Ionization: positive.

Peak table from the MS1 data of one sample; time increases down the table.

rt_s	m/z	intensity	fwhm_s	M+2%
1053	611.175	4.0e1	3	-
1053	870.687	3.6e1	6	-
1053	559.471	1.3e2	10	-
1053	696.599	1.1e2	9	-
1053	447.355	9.9e1	11	-
1053	746.539	9.3e1	13	-
1053	425.363	9.2e1	13	-
1053	448.372	8.9e1	54	-
1053	423.340	8.0e1	10	-
1053	677.642	7.7e1	6	-
1053	665.649	7.7e1	12	-
1053	747.542	7.3e1	7	-
1053	687.628	6.7e1	4	-
1053	644.473	6.3e1	4	-
1053	707.480	5.6e1	4	-
1053	215.124	4.6e1	7	-
1053	667.665	4.3e1	9	-
1054	605.553	1.3e2	6	-
1054	669.546	9.0e1	4	-
1054	397.334	8.5e1	15	-
1054	704.516	7.4e1	4	-
1054	426.387	7.3e1	20	-
1054	720.700	6.9e1	5	-
1054	597.596	6.9e1	4	-
1054	611.618	6.4e1	3	-
1054	430.318	4.5e1	4	-
1054	567.542	1.3e2	4	-
1054	525.497	1.2e2	17	-
1054	397.339	8.8e1	6	-
1054	497.465	8.5e1	5	-
1054	434.369	8.3e1	5	-
1054	754.626	7.7e1	11	-
1054	584.590	6.7e1	10	-
1054	711.581	6.2e1	4	-
1054	523.835	5.9e1	14	-
1054	398.355	5.6e1	9	-
1054	381.312	5.2e1	7	-
1054	705.677	5.0e1	6	-
1054	773.583	4.8e1	4	-
1055	633.579	1.3e2	8	-
1055	641.534	1.2e2	15	-
1055	638.617	1.1e2	5	-
1055	453.396	1.1e2	16	-
1055	647.589	1.0e2	11	-
1055	514.411	9.6e1	7	-
1055	645.579	9.2e1	6	-
1055	768.632	7.7e1	6	-
1055	697.583	7.6e1	4	-
1055	908.233	4.2e1	3	-
1055	598.509	1.3e2	5	-
1055	629.537	8.9e1	5	-
1055	569.566	7.7e1	11	-
1055	673.605	7.2e1	5	-
1055	703.658	4.8e1	8	-
1055	482.812	4.6e1	7	-
1055	349.282	3.8e1	5	-
1056	637.616	1.1e2	18	-
1056	442.413	6.0e1	4	-
1056	635.603	1.0e2	3	-
1056	704.669	9.6e1	11	-
1056	402.286	6.8e1	17	-
1056	777.561	6.4e1	7	-
1056	503.329	5.9e1	6	-
1056	190.988	5.0e1	3	-
1056	458.345	3.8e1	6	-
1056	301.157	3.6e1	5	-
1057	664.646	1.3e2	15	-
1057	217.102	1.2e2	45	-
1057	790.219	8.4e1	6	-
1057	665.632	7.7e1	9	-
1057	102.091	7.6e1	10	-
1057	145.986	5.9e1	6	-
1057	229.136	5.7e1	8	-
1057	385.278	5.6e1	6	-
1057	749.530	5.5e1	4	-
1057	860.642	4.1e1	3	-
1057	429.308	1.1e2	12	-
1057	313.229	1.1e2	16	-
1057	502.418	1.0e2	4	-
1057	511.482	9.5e1	4	-
1057	619.424	8.2e1	5	-
1057	663.448	8.0e1	8	-
1057	577.377	6.7e1	7	-
1057	717.530	6.6e1	4	-
1057	215.119	6.0e1	4	-
1057	359.233	5.7e1	3	-
1058	533.352	1.2e2	12	-
1058	273.164	1.2e2	4	-
1058	459.331	1.1e2	8	-
1058	474.384	9.1e1	13	-
1058	675.498	6.9e1	12	-
1058	428.399	4.9e1	6	-
1058	517.413	1.3e2	7	-
1058	415.289	1.3e2	43	-
1058	443.323	1.2e2	52	-
1058	488.392	1.0e2	23	-
1058	514.416	1.0e2	12	-
1058	547.361	6.8e1	3	-
1059	629.529	1.2e2	2	-
1059	511.475	1.1e2	13	-
1059	425.367	8.3e1	6	-
1059	371.269	8.2e1	20	-
1059	541.418	7.1e1	6	-
1059	635.588	1.2e2	3	-
1059	645.589	8.3e1	4	-
1059	456.435	6.0e1	13	-
1059	229.142	4.5e1	4	-
1060	481.431	1.3e2	10	-
1060	540.426	8.2e1	4	-
1060	611.492	7.7e1	3	-
1060	497.378	6.7e1	6	-
1060	790.563	4.7e1	5	-
1060	774.581	4.0e1	6	-
1060	598.495	1.3e2	6	-
1060	475.385	1.2e2	18	-
1060	515.412	1.1e2	16	-
1060	671.565	1.0e2	4	-
1060	500.401	9.4e1	7	-
1060	747.555	7.9e1	4	-
1060	570.586	6.3e1	6	-
1060	413.257	4.1e1	4	-
1061	499.383	1.2e2	18	-
1061	582.477	9.6e1	4	-
1061	448.370	7.8e1	8	-
1061	542.542	6.3e1	7	-
1061	631.558	1.3e2	3	-
1061	619.569	1.3e2	14	-
1061	527.411	1.1e2	4	-
1061	690.653	1.1e2	8	-
1061	702.662	8.2e1	14	-
1061	446.333	7.9e1	3	-
1061	598.598	6.7e1	7	-
1061	587.348	5.0e1	5	-
1061	635.404	4.2e1	5	-
1062	700.506	1.3e2	4	-
1062	450.388	1.1e2	10	-
1062	692.675	8.6e1	7	-
1062	625.511	8.1e1	5	-
1062	639.634	6.3e1	10	-
1062	749.512	4.9e1	5	-
1062	381.320	4.8e1	9	-
1062	499.489	4.6e1	5	-
1062	688.637	1.2e2	3	-
1062	654.570	1.2e2	8	-
1062	488.402	9.3e1	3	-
1062	439.382	9.1e1	11	-
1062	470.445	8.8e1	5	-
1062	677.632	8.6e1	6	-
1062	772.575	5.0e1	5	-
1062	832.210	4.9e1	8	-
1062	786.597	4.7e1	4	-
1062	359.236	4.1e1	3	-
1063	647.598	1.1e2	6	-
1063	661.611	9.9e1	13	-
1063	462.390	9.4e1	10	-
1063	651.639	7.3e1	5	-
1063	352.294	5.0e1	6	-
1063	403.287	4.9e1	5	-
1063	609.591	1.2e2	7	-
1063	447.344	1.1e2	13	-
1063	501.395	9.7e1	12	-
1063	540.421	8.6e1	6	-
1063	722.557	7.5e1	3	-
1063	527.524	6.2e1	4	-
1063	760.559	5.7e1	5	-
1063	383.322	5.4e1	13	-
1063	195.119	3.8e1	3	-
1064	463.383	1.4e2	46	-
1064	559.475	1.4e2	7	-
1064	273.163	1.3e2	6	-
1064	453.393	1.1e2	8	-
1064	516.430	1.1e2	15	-
1064	408.345	9.7e1	6	-
1064	431.321	9.2e1	23	-
1064	417.307	8.1e1	10	-
1064	583.583	7.1e1	6	-
1064	729.584	6.9e1	6	-
1064	638.521	6.3e1	5	-
1064	444.330	5.5e1	14	-
1064	969.585	4.2e1	4	-
1064	652.641	1.3e2	7	-
1064	512.502	1.3e2	8	-
1064	503.415	1.2e2	7	-
1064	407.324	1.2e2	13	-
1064	567.545	1.2e2	11	-
1064	469.416	1.1e2	4	-
1064	447.351	1.1e2	4	-
1064	498.487	1.0e2	7	-
1064	649.617	1.0e2	10	-
1064	726.622	1.0e2	8	-
1064	422.356	9.4e1	17	-
1064	380.323	9.4e1	8	-
1064	437.368	8.9e1	8	-
1064	541.421	8.6e1	6	-
1064	555.435	8.2e1	3	-
1064	718.684	7.0e1	7	-
1064	405.306	6.5e1	10	-
1064	751.508	5.4e1	4	-
1065	455.382	1.3e2	12	-
1065	477.398	1.3e2	47	-
1065	638.628	1.3e2	4	-
1065	476.403	1.2e2	14	-
1065	462.383	1.1e2	10	-
1065	429.303	1.1e2	6	-
1065	435.356	9.7e1	18	-
1065	713.590	9.6e1	4	-
1065	425.363	9.3e1	5	-
1065	484.470	7.7e1	12	-
1065	568.459	6.9e1	6	-
1065	737.533	6.7e1	6	-
1065	744.553	6.3e1	7	-
1065	442.425	6.2e1	7	-
1065	684.185	6.1e1	9	-
1065	612.617	5.7e1	3	-
1065	406.329	5.2e1	10	-
1066	559.465	1.2e2	11	-
1066	627.519	1.2e2	8	-
1066	411.345	1.0e2	6	-
1066	502.416	9.4e1	5	-
1066	666.651	9.2e1	3	-
1066	616.448	8.3e1	7	-
1066	446.340	8.0e1	2	-
1066	434.361	8.0e1	11	-
1066	523.842	5.4e1	6	-
1066	291.246	5.1e1	7	-
1066	599.493	1.3e2	5	-
1066	419.322	1.3e2	13	-
1066	451.385	1.3e2	13	-
1066	525.492	1.3e2	12	-
1066	672.609	1.2e2	6	-
1066	481.427	1.2e2	9	-
1066	461.364	1.1e2	5	-
1066	423.346	1.1e2	8	-
1066	443.325	1.1e2	6	-
1066	682.585	1.0e2	5	-
1066	436.377	9.3e1	9	-
1066	721.561	8.9e1	3	-
1066	397.337	8.6e1	5	-
1066	448.376	8.1e1	4	-
1066	379.293	7.5e1	3	-
1066	704.530	7.4e1	7	-
1066	597.598	6.7e1	2	-
1066	412.374	6.5e1	9	-
1066	500.391	6.5e1	4	-
1066	663.435	6.3e1	5	-
1066	584.594	5.4e1	4	-
1066	514.506	5.1e1	4	-
1066	908.215	4.9e1	6	-
1067	421.338	1.3e2	28	-
1067	491.413	1.3e2	19	-
1067	658.606	1.1e2	6	-
1067	411.349	1.1e2	12	-
1067	335.271	1.1e2	28	-
1067	459.340	1.1e2	6	-
1067	397.332	1.1e2	7	-
1067	597.485	9.8e1	9	-
1067	395.323	8.9e1	11	-
1067	420.340	8.4e1	8	-
1067	746.536	8.3e1	9	-
1067	417.300	7.6e1	4	-
1067	675.632	7.6e1	11	-
1067	703.656	6.1e1	6	-
1067	528.531	5.9e1	9	-
1067	336.291	5.6e1	6	-
1067	427.387	5.5e1	12	-
1067	688.499	5.4e1	5	-
1067	338.333	5.1e1	3	-
1067	383.325	4.9e1	3	-
1067	543.429	1.3e2	13	-
1067	623.600	1.1e2	4	-
1067	654.558	9.7e1	5	-
1067	322.287	7.4e1	11	-
1067	215.122	6.1e1	9	-
1068	623.614	1.1e2	4	-
1068	687.613	1.0e2	6	-
1068	484.814	7.9e1	4	-
1068	482.809	6.7e1	5	-
1069	414.770	8.3e1	2	-
1069	115.968	1.3e2	2	-
1070	137.966	7.8e1	5	-
1071	199.984	6.5e1	5	-
1071	398.749	5.9e1	3	-
1071	148.934	5.7e1	3	-
1071	284.832	9.7e1	3	-
1071	406.768	3.7e1	3	-
1072	184.984	9.8e1	6	-
1072	130.009	9.5e1	12	-
1072	277.857	1.0e2	4	-
1072	140.958	5.8e1	16	-
1072	279.853	5.2e1	4	-
1072	109.021	5.0e1	14	-
1072	253.836	4.7e1	5	-
1072	124.958	4.2e1	7	-
1072	521.697	2.9e1	4	-
1073	138.994	6.1e1	10	-
1073	417.793	3.8e1	4	-
1073	274.853	3.6e1	2	-
1073	254.910	3.1e1	2	-
1073	169.977	9.8e1	10	-
1073	110.520	9.4e1	13	-
1073	112.963	5.7e1	4	-
1073	102.014	5.5e1	6	-
1073	126.965	5.0e1	5	-
1073	195.992	3.4e1	7	-
1073	314.881	3.1e1	3	-
1073	417.804	2.9e1	5	-
1074	297.876	1.3e2	10	-
1074	171.993	1.2e2	13	-
1074	163.992	5.8e1	10	-
1074	143.042	3.4e1	14	-
1074	494.788	6.4e1	4	-
1074	105.962	6.3e1	5	-
1075	247.940	7.0e1	9	-
1075	260.872	4.6e1	5	-
1075	416.774	3.8e1	5	-
1075	425.773	3.3e1	5	-
1075	169.979	1.1e2	10	-
1075	254.856	7.2e1	11	-
1075	200.999	5.7e1	6	-
1075	301.878	5.4e1	6	-
1076	304.883	1.2e2	10	-
1076	156.971	9.7e1	11	-
1076	153.000	5.1e1	10	-
1076	176.970	4.1e1	7	-
1076	230.885	3.0e1	6	-
1076	263.863	6.1e1	11	-
1077	147.968	1.4e2	12	-
1077	275.883	1.0e2	17	-
1077	126.963	4.9e1	11	-
1077	512.804	4.1e1	13	-
1077	180.989	5.7e1	13	-
1077	328.895	5.2e1	5	-
1077	361.789	3.8e1	7	-
1078	230.882	3.3e1	9	-
1078	359.810	2.9e1	6	-
1079	199.983	4.2e1	2	-
1079	129.960	3.7e1	12	-
1079	187.962	3.5e1	7	-
1079	140.997	3.4e1	11	-
1079	247.937	6.3e1	3	-
1079	509.702	4.9e1	13	-
1080	305.889	5.0e1	9	-
1081	184.983	7.7e1	8	-
1081	276.892	7.7e1	12	-
1081	291.866	2.9e1	3	-
1082	244.864	4.7e1	7	-
1082	125.965	3.9e1	10	-
1082	288.889	6.8e1	7	-
1082	453.771	4.4e1	6	-
1082	138.988	3.8e1	4	-
1083	318.786	6.9e1	11	-
1083	112.960	5.0e1	16	-
1083	406.786	3.3e1	4	-
1083	259.885	1.1e2	12	-
1083	244.868	5.5e1	14	-
1083	494.788	3.5e1	3	-
1083	271.885	2.9e1	4	-
1084	143.961	7.8e1	36	-
1084	153.952	5.2e1	10	-
1084	183.983	4.9e1	6	-
1084	453.758	4.3e1	5	-
1085	248.862	2.9e1	7	-
1085	156.969	5.0e1	9	-
1088	288.884	3.0e1	3	-
1088	263.862	4.3e1	6	-
1089	256.881	4.8e1	4	-
1090	169.975	3.8e1	4	-
1091	102.012	3.5e1	38	-
1092	287.886	9.2e1	6	-
1092	276.886	3.7e1	7	-
1092	303.873	2.9e1	3	-
1093	263.864	4.3e1	12	-
1094	145.931	3.9e1	6	-
1095	158.002	6.5e1	27	-
1097	139.964	6.5e1	21	-
1099	111.971	4.8e1	12	-
1099	115.963	3.1e1	9	-
1099	363.782	2.9e1	4	-
1101	154.968	3.6e1	4	-
1103	182.977	7.5e1	4	-
1103	135.945	2.9e1	9	-
1104	258.879	5.5e1	5	-
1104	263.860	3.1e1	20	-
1109	146.939	3.5e1	2	-
1117	146.935	4.5e1	10	-
1119	135.943	6.1e1	9	-
1120	139.963	4.0e1	10	-
1121	130.969	6.5e1	6	-
1123	186.957	3.3e1	7	-
1126	143.959	6.2e1	29	-
1129	139.966	2.9e1	8	-
1132	146.937	5.7e1	45	-
1133	100.933	3.6e1	26	-
1138	186.958	3.8e1	4	-
1139	106.990	3.3e1	23	-
1140	145.930	5.6e1	52	-
1142	106.993	3.2e1	6	-
1143	139.963	3.4e1	11	-
1145	163.942	2.9e1	9	-
1163	163.941	2.9e1	4	-
